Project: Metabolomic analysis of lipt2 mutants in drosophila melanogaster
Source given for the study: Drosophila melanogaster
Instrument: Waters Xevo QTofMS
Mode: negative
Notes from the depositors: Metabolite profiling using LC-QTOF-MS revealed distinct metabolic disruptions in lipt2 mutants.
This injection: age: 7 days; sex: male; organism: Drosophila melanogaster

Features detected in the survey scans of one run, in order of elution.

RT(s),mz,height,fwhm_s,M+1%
1037,186.959,6.6e1,14,-
1037,230.948,4.8e1,6,-
1037,212.940,3.3e1,6,-
1037,182.964,1.7e2,15,-
1037,226.951,9.0e1,10,-
1037,168.948,5.5e1,14,-
1037,158.923,2.9e1,11,-
1038,240.970,3.0e2,18,9
1038,244.965,1.3e2,18,12
1040,226.955,9.8e1,11,-
1040,230.951,4.4e1,6,-
1040,216.930,4.2e1,9,-
1041,228.950,5.5e1,18,-
1041,212.937,3.1e1,6,-
1041,128.957,3.0e1,11,-
1054,216.926,3.1e1,6,-
1054,181.071,3.3e1,8,-
1055,217.004,5.6e1,16,-
1055,231.981,3.0e1,6,-
1065,242.966,4.3e1,6,-
1068,240.971,5.4e1,23,-
1071,217.007,4.5e1,6,-
1080,127.001,5.3e1,45,-
1082,217.005,5.7e1,14,-
1089,156.991,1.9e2,72,-
1089,181.071,5.1e1,60,-
1093,142.975,6.9e1,81,-
1094,217.002,5.8e1,15,-
1097,127.001,5.8e1,44,-
1097,217.005,4.9e1,5,-
1099,240.967,3.2e1,8,-
1102,181.069,5.0e1,11,-
1102,132.947,3.4e1,38,-
1104,126.999,5.1e1,9,-
1111,217.006,5.2e1,32,-
1119,108.903,3.0e1,15,-
1120,116.929,8.9e1,85,-
1121,142.974,4.8e1,6,-
1129,142.973,3.5e1,5,-
1129,127.003,3.4e1,14,-
1133,127.000,3.4e1,20,-
1136,110.902,4.5e1,4,-
1139,132.946,3.0e1,16,-
1142,110.902,5.7e1,11,-
1143,170.833,3.0e1,5,-
1144,92.930,3.5e1,16,-
1146,70.948,3.6e1,21,-
1146,170.837,3.3e1,15,-
1152,108.903,8.4e1,55,-
1154,110.900,6.6e1,47,-
1156,92.929,3.9e1,28,-
1160,170.833,3.1e1,18,-
1162,70.948,3.5e1,17,-
1163,156.992,7.5e1,6,-
1170,142.974,3.1e1,31,-
1178,116.973,3.9e1,45,-
1178,181.074,3.8e1,4,-
